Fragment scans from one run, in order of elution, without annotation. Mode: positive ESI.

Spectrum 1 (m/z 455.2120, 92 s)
intense [40-100%]: 223.0700	195.0752
moderate [10-40%]: 282.0254	116.0695	294.1450	224.0734	162.0549
faint [0-10%]: 241.0824	264.0167	322.1354	247.1056	156.0773	184.0595	196.0796	300.0394	183.0772	453.2471	84.0807	213.0851	230.0795	70.0644	248.1058	248.1398	86.0959	256.0469	245.1837	253.0997	312.1544

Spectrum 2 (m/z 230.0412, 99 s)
intense [40-100%]: 158.0955	143.0718	144.0790
moderate [10-40%]: 149.0580	105.0331	168.0801	130.0644	159.0975	154.0651	146.0600	167.0708	156.0810	95.0491	121.0635
faint [0-10%]: 118.0631	157.0834	188.0679	155.0683	169.0836	212.0328	162.0534	185.1065	70.0640	126.0850	132.0791	91.0533	103.0535	228.1002

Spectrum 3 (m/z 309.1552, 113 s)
intense [40-100%]: 275.0885	225.0737	181.0479	129.0245
moderate [10-40%]: 231.0629	151.0381	84.0796	173.0502	260.0659	130.0850	307.2013	276.0919	251.1741	280.1209
faint [0-10%]: 104.1052	182.0500	226.0789	188.0458	169.0492	96.0439	307.1595	177.1368	153.0532	233.1611	205.1328	232.0689	242.0555	120.0813

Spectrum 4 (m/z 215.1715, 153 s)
intense [40-100%]: 86.0946	128.1048	145.1314
moderate [10-40%]: 185.0686	173.1633	156.1354
faint [0-10%]: 213.1755	167.0568	105.0678	159.0891	87.0984	130.0625	69.0688	121.0729	199.0914	162.0961	129.1074	146.1329	84.0833

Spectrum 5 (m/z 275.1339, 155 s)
intense [40-100%]: 124.0847	70.0644	108.0429	204.0405	156.0086	132.0791
moderate [10-40%]: 92.0477	213.1091	186.0297	275.1369
faint [0-10%]: 209.1057	163.1185	273.1561	120.0799	110.0568	122.0676	95.0578	273.1215	149.1034	125.0682	129.0996	178.0823	130.0636	184.0710	123.0780	199.1174	105.0684	238.0335

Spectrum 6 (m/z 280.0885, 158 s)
intense [40-100%]: 124.0844	108.0423	204.0400	156.0086
moderate [10-40%]: 92.0477	213.1097	186.0299
faint [0-10%]: 125.0872	122.0690	110.0577	205.0416	109.0458	157.0121	95.0585	125.0695	123.0762	93.0525	214.1117

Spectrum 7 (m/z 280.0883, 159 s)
intense [40-100%]: 124.0844	204.0401	108.0423	156.0086
moderate [10-40%]: 92.0478	213.1096	186.0298
faint [0-10%]: 125.0873	122.0688	125.0697	110.0580	205.0420	95.0588	109.0452	157.0119	93.0524	123.0767	214.1127

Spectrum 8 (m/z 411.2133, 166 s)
intense [40-100%]: 89.0575	111.0414	99.0420	155.0674	87.0421	133.0833	110.0696	411.2134
moderate [10-40%]: 136.0737	83.0470	409.1866	266.1794	116.0684	120.0777	84.0787	164.0678	409.2264	129.0515	125.0575	175.0912	289.1469	69.0335	86.0936	137.0576	131.0669	251.1404	152.0721	243.1180

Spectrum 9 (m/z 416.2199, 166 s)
intense [40-100%]: 110.0690	223.1510
moderate [10-40%]: 178.1298	251.1456
faint [0-10%]: 86.0948	224.1537	416.2164	111.0717	138.0631	414.2048	84.0788	116.0676	206.1256	380.2021	120.0779	130.0829	70.0641	179.1298	93.0425	252.1483

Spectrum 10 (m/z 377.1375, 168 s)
intense [40-100%]: 243.0826
moderate [10-40%]: 377.1375	172.0835	244.0849	216.0719
faint [0-10%]: 359.1273	200.0774	120.0776

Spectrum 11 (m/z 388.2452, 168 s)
intense [40-100%]: 133.0831	89.0579
moderate [10-40%]: 177.1083	371.2205
faint [0-10%]: 134.0867	327.1950	90.0617	120.0777	221.1319	87.0432	178.1126	386.1955	84.0783	107.0681	372.2255	239.1430	195.1084	283.1709	110.0688

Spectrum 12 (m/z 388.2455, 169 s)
intense [40-100%]: 89.0579	133.0831
moderate [10-40%]: 177.1082	371.2190
faint [0-10%]: 134.0870	90.0608	327.1962	221.1323	178.1139	87.0418	283.1717	386.1973

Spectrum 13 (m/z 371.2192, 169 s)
intense [40-100%]: 121.0626	89.0573	133.0831	179.1028
moderate [10-40%]: 86.0950	129.0992	84.0787	194.1125	180.1048	177.1060	161.0925	369.2006	116.0681	157.1305	226.1485	130.0833	120.0788	136.0752	138.0904	110.0684	369.1514	195.1096	192.0967	167.0818	103.0517	124.0730
faint [0-10%]: 122.0636	355.1871

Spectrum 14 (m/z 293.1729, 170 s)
intense [40-100%]: 255.0962	223.0701	107.0462	131.1268	114.0983	175.1202	219.0601
moderate [10-40%]: 217.1284	163.1173	72.0792	203.1116	161.0566	231.0981	84.0790	277.1485	214.1167	249.1538	177.0532	148.1105	256.0981	291.1674	293.1772	237.0896	187.1111	136.0720	166.0849	235.1393	191.0656

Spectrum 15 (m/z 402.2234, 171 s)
intense [40-100%]: 103.0365	133.0826
moderate [10-40%]: 89.0577	86.0947	87.0419	120.0781	131.0666	177.1078	116.0680	299.1784	84.0787	144.0979	400.2108	175.0915
faint [0-10%]: 385.1964	195.1093	250.1136	240.1300	126.0878	163.0895	349.1749	129.0989	203.0778	282.1503	110.0689	136.0723	147.0621	173.0930

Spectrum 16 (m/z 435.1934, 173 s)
intense [40-100%]: 433.1948	296.1657	409.2461
moderate [10-40%]: 363.2424	120.0784	391.2366	110.0692	365.2581	156.0739	250.1599
faint [0-10%]: 324.1597	235.1138	410.2469	297.1687	364.2441	86.0948	166.0579	392.2396	197.0984	116.0684	323.1754	70.0647

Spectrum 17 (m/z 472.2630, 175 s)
intense [40-100%]: 133.0828	89.0575	455.2375	155.0668	111.0414	99.0416	87.0420
moderate [10-40%]: 261.1272	177.1082	129.0516	125.0567	131.0669	305.1518	456.2403	173.0767	175.0924	199.0917	151.0928	243.1170	137.0566	83.0472	195.1180	217.1021
faint [0-10%]: 287.1425	255.0911	411.2127	69.0326	156.0702

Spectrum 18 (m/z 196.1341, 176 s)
intense [40-100%]: 108.0779	135.0891
moderate [10-40%]: 132.0777	134.0932	160.0725	166.0823	177.0978	147.0879	72.0795	161.1038	106.0631	133.0838	168.0974	150.0865	121.0839	83.0828	189.1349	149.1035	120.0761
faint [0-10%]: 136.0948	118.0627	180.0969	170.0956	126.0867	109.0820	122.0913	148.0732	136.0742

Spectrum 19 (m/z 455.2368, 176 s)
intense [40-100%]: 89.0576	133.0826	111.0412	155.0669	99.0417	87.0421
moderate [10-40%]: 455.2380	125.0563	129.0520	151.0922	175.0928	83.0474	177.1069	131.0670	243.1167	186.1086	126.0885	137.0568	287.1440	173.0767	195.1161	421.2667	199.0919	453.2090	69.0325	134.0865	452.2132	305.1506

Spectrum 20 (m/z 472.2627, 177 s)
intense [40-100%]: 133.0825	89.0575	455.2368	155.0664	111.0412	87.0420	99.0414
moderate [10-40%]: 125.0562	177.1075	175.0922	131.0670	151.0930	129.0511	456.2395	305.1514	261.1267	243.1165	173.0762	83.0473	199.0916	195.1179	137.0562	287.1421	69.0322
faint [0-10%]: 411.2116	367.1865	134.0859	217.1016

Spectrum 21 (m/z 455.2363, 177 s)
intense [40-100%]: 89.0576	133.0826	111.0409	87.0419	155.0668	99.0414	453.1979
moderate [10-40%]: 125.0567	129.0513	175.0927	83.0469	455.2358	131.0669	151.0928	405.2730	186.1086	210.1074	126.0880	137.0577	452.2093	173.0780	195.1171	177.1061	243.1174	287.1408	206.1122	453.2464
faint [0-10%]: 136.0723

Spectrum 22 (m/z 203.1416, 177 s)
intense [40-100%]: 108.0779
moderate [10-40%]: 168.0975	150.0876	135.0888	83.0835	132.0771	134.0925
faint [0-10%]: 160.0718	126.0881	147.0882	180.0965	122.0928	195.1074	177.0977	109.0814	86.0943	149.1031	121.0844	120.0767	138.0876	166.0820	133.0794	110.0931	148.0728	163.1190	161.1034	148.0951	146.0814

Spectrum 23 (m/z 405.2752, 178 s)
intense [40-100%]: 405.2753
moderate [10-40%]: 168.0976	280.1948	180.0972	195.1079	388.2492	263.1684
faint [0-10%]: 108.0778	150.0877	320.1884	303.1626	281.1981	126.0884	86.0946	169.1008	177.0974	113.1043	178.0816	389.2529	181.1005	275.1681	279.1873	196.1123	293.1787	264.1715	262.1843	160.0718	233.1591

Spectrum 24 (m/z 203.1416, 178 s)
intense [40-100%]: 108.0779
moderate [10-40%]: 168.0979	150.0876	135.0890	134.0923	132.0772	83.0837
faint [0-10%]: 122.0932	160.0718	180.0971	126.0879	109.0810	147.0879	86.0945	195.1075	177.0974	149.1036	121.0846	120.0762	138.0879	133.0822	110.0934	166.0817	148.0961

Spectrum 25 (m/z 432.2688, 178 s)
intense [40-100%]: 133.0825	89.0575
moderate [10-40%]: 177.1077	415.2432	186.1076
faint [0-10%]: 134.0859	405.2753	87.0417	221.1328	126.0877	90.0611	193.0813	416.2472	371.2182

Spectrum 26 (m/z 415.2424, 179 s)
intense [40-100%]: 186.1072	89.0576	133.0826
moderate [10-40%]: 126.0880	405.2761	177.1072
faint [0-10%]: 187.1099	180.0979	168.0991	290.1323	86.0952	406.2797	413.2054	280.1939	83.0835	87.0420	116.0687	84.0780	136.0730	194.1149	158.1143	166.0821	413.2404	163.1163	203.1416	90.0608	134.0880

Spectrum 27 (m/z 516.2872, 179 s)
intense [40-100%]: 133.0826	405.2756	89.0574	198.0714	155.0669
moderate [10-40%]: 499.2611	177.1071	99.0415	173.0770	129.0513	173.1246	305.1417	287.1335	87.0419	180.0613	126.0877	513.3052	111.0418	217.1020	406.2780	186.1075	514.2502	341.1603	86.0943	116.0666	271.1100	175.0910	516.2831

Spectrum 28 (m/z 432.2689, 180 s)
intense [40-100%]: 133.0825	89.0574
moderate [10-40%]: 177.1079	415.2430
faint [0-10%]: 134.0857	186.1081	405.2766	87.0425	221.1333	90.0610	126.0880	178.1120

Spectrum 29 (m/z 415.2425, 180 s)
intense [40-100%]: 186.1075	126.0883
moderate [10-40%]: 89.0572	133.0826	405.2744	180.0964	86.0949
faint [0-10%]: 187.1096	177.1067	168.0991	413.2117	116.0678	158.1129	117.0511	280.1936	84.0781	110.0695	194.1140	406.2800	70.0633	120.0785	129.0979	203.1438	229.1507	195.1084	130.0827	249.1533	166.0846

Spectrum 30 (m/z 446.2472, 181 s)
intense [40-100%]: 103.0359	133.0827
moderate [10-40%]: 89.0574	177.1065	87.0420	147.0621	175.0915	131.0670	86.0945	120.0767	229.1494
faint [0-10%]: 180.0969	405.2733	116.0670	443.2159	444.2386	393.2005	187.1030	84.0785	191.0848	306.1189	235.1128	207.1158	126.0885	225.0970	136.0730	242.1199	429.2172

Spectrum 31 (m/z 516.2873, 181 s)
intense [40-100%]: 133.0824	89.0574	155.0665	499.2614	111.0409	261.1265
moderate [10-40%]: 177.1074	99.0417	217.1017	87.0420	129.0513	305.1512	125.0562	173.0769	199.0910	500.2660	243.1161	131.0669	287.1411
faint [0-10%]: 195.1168	137.0566	134.0858	83.0472	175.0919	156.0692	113.0572	151.0917	95.0468

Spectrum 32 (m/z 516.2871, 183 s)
intense [40-100%]: 133.0824	89.0573	499.2615	155.0662	111.0410
moderate [10-40%]: 87.0418	99.0413	177.1076	305.1512	261.1266	125.0563	500.2648	129.0511	173.0762	199.0912	175.0918	131.0666	151.0926	243.1160	287.1413	137.0561
faint [0-10%]: 195.1178	83.0471	134.0857	455.2365	239.1428	217.1012	349.1763

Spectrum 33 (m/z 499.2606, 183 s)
intense [40-100%]: 133.0824	89.0572	155.0662	111.0409	87.0416	99.0413
moderate [10-40%]: 125.0564	177.1075	129.0512	499.2618	175.0921	131.0666	83.0471	173.0765	137.0562	151.0929	243.1160	261.1258	195.1178	199.0912	287.1422	305.1517
faint [0-10%]: 156.0705	134.0860	69.0321	239.1417	86.0943	116.0680

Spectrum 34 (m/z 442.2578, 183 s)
intense [40-100%]: 206.1121
moderate [10-40%]: 442.2580	205.1282	277.1839	207.1154	294.2101	276.1999
faint [0-10%]: 107.0462	425.2318	220.1277	72.0793	223.1381	149.0560	278.1868

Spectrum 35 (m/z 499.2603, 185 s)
intense [40-100%]: 89.0571	133.0819	155.0661	87.0418	111.0411	99.0413	497.2221
moderate [10-40%]: 177.1068	125.0563	499.2600	83.0470	173.0768	129.0508	175.0915	131.0677	287.1415	195.1167	243.1162	137.0560	151.0924	69.0322
faint [0-10%]: 199.0911	86.0941	305.1518	116.0670	181.0922	261.1256	134.0864

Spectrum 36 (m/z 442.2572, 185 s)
intense [40-100%]: 206.1120
moderate [10-40%]: 442.2570	205.1278	207.1151	277.1843	107.0463	276.1994
faint [0-10%]: 294.2101	425.2292	220.1274	72.0790	223.1384	149.0560	201.1185

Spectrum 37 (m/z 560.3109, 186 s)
intense [40-100%]: 133.0823	89.0575
moderate [10-40%]: 543.2850	177.1074	173.0762	155.0660	99.0410	129.0512	217.1007	87.0416	560.3104	111.0407	261.1265
faint [0-10%]: 544.2908	180.0969	134.0859	305.1511	131.0665	175.0901	137.0559	221.1331	403.0843	195.1173	333.1088	249.1070	156.0695	181.0443	305.1210

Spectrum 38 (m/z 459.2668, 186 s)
intense [40-100%]: 89.0574	133.0821
moderate [10-40%]: 177.1076
faint [0-10%]: 134.0866	229.1494	87.0423	90.0609	415.2117	398.1859	180.0963	137.0567	86.0949	457.2336	443.2012	136.0716	116.0672	327.1138	285.1054	84.0782	178.1115	131.0683

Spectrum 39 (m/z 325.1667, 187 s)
intense [40-100%]: 164.0663
moderate [10-40%]: 136.0722	182.0767
faint [0-10%]: 165.0693	126.0877	122.0569	138.0871	124.0726	137.0750	152.0663	150.0510	156.0979

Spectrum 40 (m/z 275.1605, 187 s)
intense [40-100%]: 138.0984	126.0875	180.0972	273.1525
moderate [10-40%]: 108.0786	149.1031	122.0909	107.0468	151.1176	134.0932	168.0974	83.0831	163.1173	148.1071	120.0761	136.1080	160.1091	146.0927	174.1245	207.0744	132.0775	199.0819	147.0878	84.0790	215.1157	219.1429	167.0852	107.0819

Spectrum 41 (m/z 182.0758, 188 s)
intense [40-100%]: 136.0721
moderate [10-40%]: 120.0778	121.0839	105.0413
faint [0-10%]: 164.0655	137.0743	180.0987	95.0470	91.0506	108.0771	106.0613	123.0635	93.0661	134.0907	135.0888	138.0878

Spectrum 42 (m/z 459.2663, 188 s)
intense [40-100%]: 215.1338	89.0574	133.0821	180.0972	182.0778	86.0943	164.0669	457.2374	317.1054	398.1824	136.0714
moderate [10-40%]: 415.2111	116.0673	126.0885	457.1931	285.1057	327.1158	456.2367	229.1460	294.1465	99.0415	84.0785	279.1287	443.2130	439.2124	137.0570	120.0767	70.0631

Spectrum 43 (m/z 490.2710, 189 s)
intense [40-100%]: 103.0358	133.0823	89.0576
moderate [10-40%]: 177.1067	87.0415	180.0959	182.0781	164.0652	449.2612	131.0672	147.0607	235.1069	126.0871	261.0921	136.0720	116.0662
faint [0-10%]: 488.2496	191.0866	175.0940	473.2428	130.0845	215.0864	279.1302	487.2806	104.0394	211.0693	86.0943	120.0776

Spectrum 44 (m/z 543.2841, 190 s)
intense [40-100%]: 133.0819	89.0570	155.0659
moderate [10-40%]: 111.0406	403.0835	87.0414	99.0412	177.1070	125.0564	543.2836	173.0759	129.0507	131.0663	175.0910	199.0900	287.1397	305.1507	243.1158	261.1255	195.1169	151.0922	137.0554
faint [0-10%]: 83.0470	134.0862	239.1414	156.0698	404.0863	306.1694

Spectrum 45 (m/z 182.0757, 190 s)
intense [40-100%]: 136.0717	120.0770
moderate [10-40%]: 121.0846	180.0963	105.0417	106.0624
faint [0-10%]: 108.0769	91.0515	95.0467	137.0754	164.0670	122.0887	138.0882	94.0625	122.0561	93.0671	134.0919	110.0947	77.0367	162.0864	140.0678

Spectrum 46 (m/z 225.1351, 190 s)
intense [40-100%]: 108.0772	201.1317	132.0762	126.0888	147.0869
moderate [10-40%]: 152.0668	166.0823	83.0835	134.0925	139.0821	173.1028	109.0722	105.0661	168.0970	135.0878	120.0757	215.1476	218.1118	123.0874	187.1184	84.0779	158.0898	138.0751	146.0826	150.0883	200.1223	181.1300	180.0975

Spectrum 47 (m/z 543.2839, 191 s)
intense [40-100%]: 133.0819	89.0570	155.0656	541.2455	403.0836
moderate [10-40%]: 87.0415	111.0406	99.0412	177.1071	125.0564	173.0756	543.2833	175.0907	131.0667	129.0499	199.0905	137.0559	195.1169
faint [0-10%]: 229.1474	287.1402	83.0467	151.0920	243.1153	261.1252	239.1426	305.1499	134.0859	404.0830

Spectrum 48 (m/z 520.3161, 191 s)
intense [40-100%]: 133.0818	89.0571	177.1070
moderate [10-40%]: 503.2908
faint [0-10%]: 134.0854	221.1319	504.2941	178.1103	87.0415	175.0912	131.0661	265.1565

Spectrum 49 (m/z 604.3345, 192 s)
intense [40-100%]: 133.0816	89.0571	177.1068
moderate [10-40%]: 587.3084	155.0660	173.0758	129.0511	99.0409	604.3331	217.1008	111.0406	182.0752	87.0411	588.3134
faint [0-10%]: 261.1257	134.0850	221.1310	287.1389	131.0659	164.0659	125.0554	305.1508	331.1641	528.1636	180.0975	195.1174	175.0913	174.0784

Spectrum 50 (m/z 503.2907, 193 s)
intense [40-100%]: 133.0821	89.0574
moderate [10-40%]: 177.1072	236.1216
faint [0-10%]: 134.0856	87.0416	486.2091	319.1194	90.0606	131.0663	137.0558	180.0954	361.1288

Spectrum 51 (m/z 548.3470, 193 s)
intense [40-100%]: 133.0824	403.0852	89.0573	180.0971	126.0882
moderate [10-40%]: 103.0360	177.1062	548.3472	116.0669	546.2756	503.2923	404.0894	444.1762	86.0947	206.1131	182.0797	528.1685	136.0716	120.0780	84.0778	246.1735	545.2906	545.2203	347.1487	147.0597	303.1596	221.1292	546.1796

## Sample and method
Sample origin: Homo sapiens
MS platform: impact
Material: feces
Method: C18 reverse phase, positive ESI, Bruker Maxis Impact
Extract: methanol-water (1:1)
Clinical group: healthy
Study: SEED Grants - - Fecal
